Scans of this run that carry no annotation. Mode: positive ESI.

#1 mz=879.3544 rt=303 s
70.063 | 143
72.079 | 161
117.030 | 305
145.024 | 711
177.050 | 999
263.062 | 111
291.057 | 160
323.082 | 484
439.173 | 266
615.215 | 350

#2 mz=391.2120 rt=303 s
87.042 | 43
120.077 | 166
121.085 | 61
134.092 | 38
162.087 | 67
179.089 | 34
180.097 | 831
220.127 | 63
248.121 | 232
266.131 | 999

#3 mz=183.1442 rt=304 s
55.053 | 21
56.941 | 37
57.068 | 155
72.079 | 999
72.935 | 30
100.073 | 33
113.960 | 124
131.970 | 48
156.134 | 80
159.965 | 26

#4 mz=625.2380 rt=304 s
121.061 | 999
137.056 | 506
138.059 | 212
145.024 | 237
177.050 | 401
178.053 | 195
201.048 | 472
323.082 | 248
460.159 | 222
488.156 | 950

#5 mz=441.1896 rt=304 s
70.063 | 347
117.030 | 190
145.024 | 486
177.050 | 999
230.107 | 149
265.147 | 324
369.233 | 100
370.235 | 60
387.242 | 110
441.188 | 78

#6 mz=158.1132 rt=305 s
55.933 | 37
56.048 | 429
69.068 | 177
70.063 | 105
83.083 | 26
86.094 | 405
102.052 | 232
112.109 | 999
130.119 | 59
158.113 | 180

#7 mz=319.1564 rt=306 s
106.062 | 136
124.072 | 83
134.056 | 125
148.071 | 999
166.082 | 815
176.066 | 66
194.076 | 470
273.152 | 258
301.146 | 234
319.155 | 65

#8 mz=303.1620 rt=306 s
96.078 | 46
120.077 | 77
121.085 | 50
124.072 | 322
134.092 | 25
138.087 | 110
180.097 | 999
229.127 | 38
257.121 | 76
303.161 | 110

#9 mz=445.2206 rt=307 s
72.079 | 654
89.105 | 20
114.088 | 18
122.033 | 18
137.056 | 999
179.065 | 143
249.153 | 32
250.136 | 576
267.162 | 411
445.220 | 399

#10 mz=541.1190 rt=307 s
88.037 | 53
134.041 | 134
255.058 | 75
270.045 | 109
287.047 | 63
315.041 | 480
316.048 | 58
331.071 | 999
488.285 | 107
541.118 | 340

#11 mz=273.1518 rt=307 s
79.052 | 52
94.062 | 40
96.078 | 42
103.051 | 73
120.077 | 558
124.072 | 183
148.071 | 999
150.087 | 118
245.158 | 121
273.152 | 585

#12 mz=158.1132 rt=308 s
55.933 | 25
56.048 | 495
69.068 | 193
70.063 | 95
86.094 | 399
102.052 | 226
112.109 | 999
128.947 | 26
130.119 | 65
158.113 | 159

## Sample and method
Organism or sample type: Mus musculus
Acquired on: Q Exactive
Title: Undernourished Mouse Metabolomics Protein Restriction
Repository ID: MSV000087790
